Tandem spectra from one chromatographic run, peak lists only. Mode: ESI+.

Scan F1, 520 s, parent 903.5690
strong (>30%): 520.2419 606.2843 903.5681
medium (5-30%): 460.2188 492.2439 493.2534 519.2354 521.2480 547.2659 548.2761 549.2836 575.2671 576.2719 593.2668 607.2860 635.2887 661.2996 662.3109 825.5326 885.5594 886.5617 887.5673
weak (<5%): 473.2373 487.2124 515.2379 522.2481 531.2436 533.2478 577.2679 608.2850 636.2912 703.3353 826.5356 854.5380 900.5271 901.5427

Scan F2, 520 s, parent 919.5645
strong (>30%): 591.2592 919.5640
medium (5-30%): 476.2630 477.2595 504.2441 505.2581 506.2595 507.2677 518.2282 531.2364 534.2696 535.2613 559.2351 563.2646 564.2675 578.2905 579.2946 592.2611 593.2651 604.2676 605.2701 622.2722 623.2860 677.3002 678.3043 842.5548 885.5654 901.5558 902.5684 903.5532 917.6165
weak (<5%): 491.2406 492.2422 520.2380 580.2974 679.3165

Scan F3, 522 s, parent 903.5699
strong (>30%): 520.2457 606.2834 903.5698
medium (5-30%): 460.2195 492.2485 493.2560 505.2203 519.2386 521.2499 548.2783 575.2651 576.2640 593.2803 607.2831 608.2916 636.2895 661.3041 703.3450 885.5565 886.5627 887.5678 901.5497
weak (<5%): 459.2165 461.2237 473.2297 515.2443 522.2562 533.2540 578.2855 591.2587 594.2839 634.2717 635.2896 826.5396 870.5645 888.5678

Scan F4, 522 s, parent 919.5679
strong (>30%): 591.2593 919.5647
medium (5-30%): 448.2131 476.2559 477.2597 503.2554 506.2651 507.2635 518.2289 519.2333 531.2325 535.2374 536.2366 537.2435 542.2311 559.2313 562.2602 563.2629 564.2742 578.2930 579.2963 592.2606 593.2609 622.2756 623.2852 659.2914 677.3052 678.2959 884.5538 901.5502 902.5566 903.5550 917.5641
weak (<5%): 504.2516 515.2470 532.2389

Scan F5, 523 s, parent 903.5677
strong (>30%): 520.2442 606.2824 903.5696
medium (5-30%): 460.2168 461.2228 492.2467 505.2216 519.2339 521.2480 548.2790 575.2637 576.2664 593.2752 607.2878 635.2854 661.3006 885.5545 886.5611 887.5705 901.5541
weak (<5%): 493.2491 506.2226 515.2468 522.2583 533.2462 547.2668 549.2845 592.2644 594.2755 605.2804 608.2908 636.2903 662.3099 703.3428 773.4388 825.5459

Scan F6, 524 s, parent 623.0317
strong (>30%): 477.9837 540.0034 558.0118 623.0321
medium (5-30%): 289.9304 290.9133 331.9427 393.9601 395.9588 413.9707 415.9637 455.9892 457.9768 475.9875 541.0066 559.0149 620.7060
weak (<5%): 287.9310 351.9509 354.9313 411.9697 478.9883

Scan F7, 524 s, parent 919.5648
strong (>30%): 591.2578 677.2988 919.5623
medium (5-30%): 477.2605 504.2523 505.2639 506.2632 515.2441 518.2230 531.2333 535.2504 536.2352 559.2297 563.2562 564.2697 578.2852 579.2933 592.2648 593.2710 604.2696 609.2736 622.2800 623.2832 678.3071 679.3111 901.5549 902.5541 903.5557
weak (<5%): 448.2301 449.2247 491.2413 507.2769 519.2280 532.2367 610.2773 651.2849

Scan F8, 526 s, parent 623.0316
strong (>30%): 477.9837 540.0034 623.0339
medium (5-30%): 287.9332 289.9309 311.9341 331.9441 351.9496 373.9525 393.9608 413.9707 415.9682 455.9812 457.9802 475.9913 478.9843 541.0069 558.0143 620.7082
weak (<5%): 311.2818 395.9588 411.9733

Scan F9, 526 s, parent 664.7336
strong (>30%): 664.7332
medium (5-30%): 352.3818 495.2662
weak (<5%): 295.1396 338.3710 353.3902 356.3759 552.3373 607.3912 608.3886 646.7299 647.7302 661.5032 661.5579 662.5385

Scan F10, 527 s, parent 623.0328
strong (>30%): 477.9843 540.0050 620.7096 623.0331
medium (5-30%): 269.9230 329.9502 331.9456 351.9495 353.9519 393.9633 413.9698 415.9672 455.9828 475.9928 478.9821 541.0051 558.0149
weak (<5%): 287.9348 289.9260 290.9152 333.9407 349.9542 373.9613 395.9558 414.9620 416.9524

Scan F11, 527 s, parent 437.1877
strong (>30%): 437.1887
medium (5-30%): 100.0789 114.0948 267.1092 303.1031 435.2632
weak (<5%): 379.1618 381.1821 435.1950

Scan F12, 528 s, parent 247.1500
strong (>30%): 124.0571
medium (5-30%): 83.0229 107.0270 125.0588 148.0605 165.0886
weak (<5%): 189.0910

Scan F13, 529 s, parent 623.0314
strong (>30%): 477.9848 540.0034 623.0328
medium (5-30%): 289.9293 331.9445 351.9460 393.9616 395.9619 413.9716 415.9693 455.9823 457.9798 475.9886 541.0113 558.0151 620.7092
weak (<5%): 287.9309 290.9107 478.9850 494.0006

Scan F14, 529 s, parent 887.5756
strong (>30%): 887.5744
medium (5-30%): 593.2744 885.5521
weak (<5%): 212.2628 515.2438 533.2540 547.2677 575.2623 576.2667 591.2603 592.2662 594.2778 609.2708 610.2839 827.5402 828.5668 855.5423 869.5622

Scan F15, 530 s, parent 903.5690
strong (>30%): 520.2438 575.2636 606.2823 903.5690
medium (5-30%): 460.2216 461.2241 492.2475 493.2517 505.2195 515.2421 516.2462 519.2354 521.2480 547.2701 548.2744 576.2670 593.2767 607.2862 635.2875 661.3035 662.3063 885.5577 886.5645 887.5672
weak (<5%): 459.2144 473.2330 506.2253 522.2478 533.2529 591.2601 592.2615 594.2830 608.2875 703.3526 825.5340 888.5716

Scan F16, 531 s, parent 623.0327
strong (>30%): 477.9853 540.0042 623.0334
medium (5-30%): 289.9281 329.9456 331.9406 351.9537 393.9601 413.9693 415.9663 455.9798 475.9875 541.0031 558.0166 620.7037
weak (<5%): 269.9197 287.9362 290.9171 291.9242 371.9559 433.9781 457.9819

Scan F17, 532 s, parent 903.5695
strong (>30%): 520.2434 606.2828 661.3035 903.5690
medium (5-30%): 460.2222 461.2258 492.2474 505.2187 515.2413 519.2366 521.2463 547.2660 548.2740 575.2640 576.2667 591.2613 593.2727 607.2875 635.2861 662.3065 885.5569 886.5632 887.5620
weak (<5%): 493.2530 516.2450 522.2529 549.2823 577.2688 592.2636 594.2756 608.2886 636.2898 660.2978 663.3104 703.3476 888.5731

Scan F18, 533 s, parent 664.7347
strong (>30%): 664.7355
medium (5-30%): 352.3839 353.3902
weak (<5%): 356.3825 646.7226 647.7239 662.5114

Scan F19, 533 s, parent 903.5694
strong (>30%): 520.2443 575.2646 606.2845 661.3038 903.5681
medium (5-30%): 460.2206 492.2484 505.2199 515.2399 519.2385 521.2484 548.2784 576.2670 591.2567 593.2746 607.2859 635.2855 662.3068 885.5585 886.5657 887.5654
weak (<5%): 459.2137 461.2276 473.2279 493.2501 516.2374 547.2715 577.2661 594.2784 608.2886 636.2915 663.3123 703.3495 825.5374 888.5722 901.5553

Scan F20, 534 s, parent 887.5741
strong (>30%): 887.5742
weak (<5%): 515.2451 516.2480 533.2513 547.2758 575.2692 576.2620 592.2666 593.2766 594.2781 609.2752 827.5485 828.5528 829.5543 869.5605 885.5567

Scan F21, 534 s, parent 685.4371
strong (>30%): 685.4386
medium (5-30%): 264.2518 282.2632 300.2828 666.6363
weak (<5%): 197.0601 225.0264 237.0888 265.2503 283.2633 299.0485 355.0681 359.0188 667.6480 683.4623 683.6263

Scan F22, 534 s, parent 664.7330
strong (>30%): 352.3837 664.7365
medium (5-30%): 353.3863 646.7280
weak (<5%): 261.0959 354.3925 356.3833 419.1549 439.2018 495.2670 647.7230 661.4996

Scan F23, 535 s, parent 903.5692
strong (>30%): 520.2447 575.2656 606.2853 661.3035 903.5692
medium (5-30%): 460.2209 492.2480 493.2496 505.2208 515.2407 516.2460 519.2377 521.2465 548.2769 576.2685 591.2632 593.2731 607.2880 635.2916 660.2947 662.3062 663.3167 885.5585 886.5652 887.5682
weak (<5%): 461.2264 473.2306 522.2487 547.2700 549.2797 577.2749 592.2672 608.2924 703.3521 871.5395 901.5518

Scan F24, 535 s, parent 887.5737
strong (>30%): 887.5739
weak (<5%): 515.2501 533.2468 534.2511 575.2670 576.2680 591.2599 592.2638 593.2766 594.2756 827.5548 828.5543 855.5531 856.5553 857.5433 885.5580

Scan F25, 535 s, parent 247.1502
strong (>30%): 124.0573
medium (5-30%): 148.0605 165.0888
weak (<5%): 83.0251 88.0396 107.0280 125.0559

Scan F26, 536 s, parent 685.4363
strong (>30%): 685.4377
medium (5-30%): 137.0299 264.2509 282.2668 300.2794 666.6395
weak (<5%): 123.0117 265.2529 667.6416 683.2831 683.3330 683.4100 683.6411

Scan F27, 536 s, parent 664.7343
strong (>30%): 352.3844 664.7363
medium (5-30%): 353.3876 356.3803 646.7202
weak (<5%): 311.2853 335.1739 357.3847 495.2597 647.7310

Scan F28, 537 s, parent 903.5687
strong (>30%): 520.2440 575.2643 606.2834 661.3036 662.3061 903.5682
medium (5-30%): 459.2107 460.2183 492.2488 505.2209 515.2410 516.2449 519.2383 521.2471 547.2700 548.2771 576.2668 577.2723 591.2615 593.2739 607.2853 635.2862 663.3073 871.5458 885.5612 886.5618 887.5681
weak (<5%): 461.2259 473.2303 522.2497 549.2747 592.2642 594.2803 636.2905 660.2918 901.5554

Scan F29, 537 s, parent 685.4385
strong (>30%): 685.4385
medium (5-30%): 282.2663 300.2790 666.6370 683.5543
weak (<5%): 264.2533 270.2650 283.2662 667.6477 668.6526 683.6160

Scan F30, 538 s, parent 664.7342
strong (>30%): 352.3856 664.7353
medium (5-30%): 353.3860 495.2639 646.7185
weak (<5%): 356.3795 437.1926 551.3397 607.4057 648.6136 648.7377 661.3959 662.4913

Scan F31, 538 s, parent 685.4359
strong (>30%): 685.4355
medium (5-30%): 282.2640 300.2769 666.6368 683.5404 683.6238
weak (<5%): 264.2517 667.6529 682.2828 683.4405

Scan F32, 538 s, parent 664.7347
strong (>30%): 352.3845 664.7332
medium (5-30%): 353.3854 646.7294
weak (<5%): 181.0604 349.2592 439.2117 551.3268 647.7324 661.3608

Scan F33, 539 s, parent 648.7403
strong (>30%): 648.7378
weak (<5%): 137.0309 221.0955 645.5422 646.3314 646.5582

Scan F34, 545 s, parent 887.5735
strong (>30%): 887.5739
medium (5-30%): 575.2642 576.2671
weak (<5%): 459.2154 473.2329 487.2449 515.2430 516.2477 517.2501 533.2527 547.2707 577.2699 592.2664 593.2744 594.2769 827.5519 828.5526 855.5416 856.5417 869.5669 870.5719 885.5586

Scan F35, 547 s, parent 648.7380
strong (>30%): 648.7409
weak (<5%): 195.0790 237.0899

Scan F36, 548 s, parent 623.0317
strong (>30%): 477.9844 540.0043 623.0334
medium (5-30%): 289.9298 331.9401 351.9499 393.9618 413.9698 415.9663 455.9834 475.9871 541.0052 558.0138 620.7070
weak (<5%): 125.9612 291.9247 329.9456 353.9435 395.9624 457.9811 478.9871

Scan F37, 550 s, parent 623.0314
strong (>30%): 540.0037 623.0314
medium (5-30%): 289.9299 331.9431 351.9511 393.9620 413.9689 415.9655 455.9835 457.9781 475.9899 477.9843 541.0028 558.0140 620.7059
weak (<5%): 269.9206 290.9130 329.9488 395.9604 478.9776

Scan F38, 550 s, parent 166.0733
strong (>30%): 124.0572
medium (5-30%): 83.0264 107.0286 123.0603 125.0583 148.0629

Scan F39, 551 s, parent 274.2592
strong (>30%): 274.2591
medium (5-30%): 106.0529 254.2319 256.2467 272.2389

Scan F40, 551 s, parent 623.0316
strong (>30%): 477.9850 540.0034 623.0325
medium (5-30%): 289.9293 331.9421 351.9504 393.9629 413.9700 415.9647 455.9820 475.9890 541.0043 558.0150
weak (<5%): 269.9246 311.9355 353.9452 457.9824 620.7103

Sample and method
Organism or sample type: Trachymyrmex septentrionalis and its fungal garden
Mass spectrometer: impact HD
Latitude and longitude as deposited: 39.69 N, 74.55 W
Extract: dichloromethane:methanol 2:1
Material: fungus garden
Project: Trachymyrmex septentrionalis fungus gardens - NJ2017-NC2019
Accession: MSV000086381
